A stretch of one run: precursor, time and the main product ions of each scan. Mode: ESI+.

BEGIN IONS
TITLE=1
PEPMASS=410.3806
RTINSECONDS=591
408.3207 25
394.3415 26
393.3450 24
377.3281 39
376.3213 100
359.3174 29
358.3123 30
350.3550 28
348.3303 31
342.8633 30
339.3494 46
338.3430 42
333.3168 32
306.2776 32
303.3035 28
281.2606 37
245.2321 24
226.2092 35
212.2030 35
210.1987 27
195.1676 28
193.1958 30
184.1751 25
154.1204 32
142.1663 56
119.0857 32
114.0961 24
106.9519 30
END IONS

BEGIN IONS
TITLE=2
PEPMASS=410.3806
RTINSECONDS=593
394.3538 29
393.3444 83
377.3307 40
376.3218 100
371.1621 29
365.3571 26
348.3269 46
340.3474 25
339.3474 28
337.2886 31
333.3019 26
323.3314 25
306.2778 28
299.8958 27
292.2648 40
250.2130 25
237.2237 33
224.1964 28
198.1792 31
191.1406 28
189.1729 27
188.9785 25
150.1290 25
140.9611 27
123.1176 28
121.0944 26
109.1011 32
97.1065 32
END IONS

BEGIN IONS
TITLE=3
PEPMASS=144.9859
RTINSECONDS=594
144.9836 74
131.9633 27
122.9710 3
121.9671 100
103.9567 21
END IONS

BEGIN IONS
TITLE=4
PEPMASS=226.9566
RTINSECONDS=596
226.9536 11
158.9661 82
90.9782 100
END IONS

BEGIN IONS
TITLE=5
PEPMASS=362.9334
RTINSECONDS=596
361.1711 5
305.1695 4
231.0706 4
230.0588 6
228.9728 3
226.9534 100
215.8554 3
204.1843 4
166.9513 4
158.9945 3
158.9655 34
127.9569 4
91.9775 3
90.9770 26
END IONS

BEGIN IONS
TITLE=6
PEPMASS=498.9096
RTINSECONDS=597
497.3908 5
497.3592 6
496.4085 9
496.3064 6
459.3697 5
458.3806 5
444.8597 6
434.9048 5
431.0122 6
430.9194 12
426.8986 7
362.9281 27
360.8879 6
338.9336 6
325.2542 5
294.9379 16
292.9055 5
252.2645 6
242.9235 6
228.9577 6
227.2684 7
226.9530 100
176.9772 5
162.9410 6
158.9653 51
148.9255 6
91.0009 6
90.9762 28
END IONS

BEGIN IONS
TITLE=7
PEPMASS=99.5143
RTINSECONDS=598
98.0092 39
97.0159 53
91.0407 22
91.0274 37
89.0033 86
88.0221 49
88.0037 93
83.9968 56
82.0154 38
81.0052 17
80.9390 18
80.0017 46
79.0204 100
74.9795 33
74.9364 41
END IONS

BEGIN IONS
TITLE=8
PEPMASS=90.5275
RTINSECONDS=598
89.0225 11
89.0033 20
88.0240 100
88.0061 24
87.9493 5
87.0037 9
86.9406 10
83.9987 10
82.0204 12
79.1052 6
79.0180 74
78.9885 11
78.9283 8
END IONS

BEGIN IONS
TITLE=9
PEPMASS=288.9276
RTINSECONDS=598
288.9286 38
283.1667 23
280.9507 25
271.9243 28
265.0664 29
250.9289 31
250.9037 27
249.1602 29
244.9155 16
242.9542 33
240.9173 22
239.9576 29
237.8996 31
226.9412 19
225.1967 11
221.9341 37
221.8583 15
220.9363 100
216.9501 25
213.8714 25
208.9004 27
198.9513 29
189.9080 15
176.9134 34
176.1571 44
136.9688 24
125.9364 40
90.9768 30
END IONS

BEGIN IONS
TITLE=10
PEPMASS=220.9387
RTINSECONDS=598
220.9355 43
210.9333 23
206.9604 17
202.8978 14
197.0498 22
189.9135 15
186.9167 22
180.9411 17
173.0462 7
173.0069 5
167.0154 25
161.9743 28
144.0072 22
140.9546 23
108.9935 22
90.9774 100
END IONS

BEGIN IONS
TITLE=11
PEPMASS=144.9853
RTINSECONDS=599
144.9837 100
133.9709 4
132.9616 6
131.9610 31
128.0171 4
126.9901 4
126.9744 7
126.0343 5
125.9862 25
124.1224 4
124.0027 5
123.9647 6
123.0184 4
122.9831 8
122.9677 5
122.0191 12
121.9674 79
118.9687 5
117.9614 5
116.9692 5
110.0107 6
108.1450 6
104.0068 6
103.9564 11
102.9739 6
99.9672 5
97.9911 5
84.9596 29
END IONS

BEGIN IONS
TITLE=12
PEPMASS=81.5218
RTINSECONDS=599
79.1032 4
79.0180 100
78.9493 5
78.9263 8
78.9069 5
END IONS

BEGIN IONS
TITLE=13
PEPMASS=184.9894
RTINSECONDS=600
179.9845 26
168.1484 19
162.9885 14
161.9706 63
159.9790 17
146.0030 15
145.9309 14
144.9633 15
143.9981 37
143.9608 100
142.9617 51
142.0005 14
141.9839 16
140.9980 19
139.9941 16
135.9709 15
133.9871 15
128.9644 17
127.9749 31
126.9664 15
125.9874 47
119.9780 17
117.9810 32
116.9719 19
114.9559 23
99.9686 25
98.9660 14
97.9695 15
END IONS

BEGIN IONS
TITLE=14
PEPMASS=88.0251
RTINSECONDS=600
86.0205 52
86.0057 100
78.9971 69
78.0003 91
77.0004 73
74.9413 22
END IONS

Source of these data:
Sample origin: Homo sapiens
MS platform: maXis
Sample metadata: time: 4 months after first collection (Time2); extract: ethanol-water (1:1); material: phone surface swab; method: maXis Impact, ESI positive
Data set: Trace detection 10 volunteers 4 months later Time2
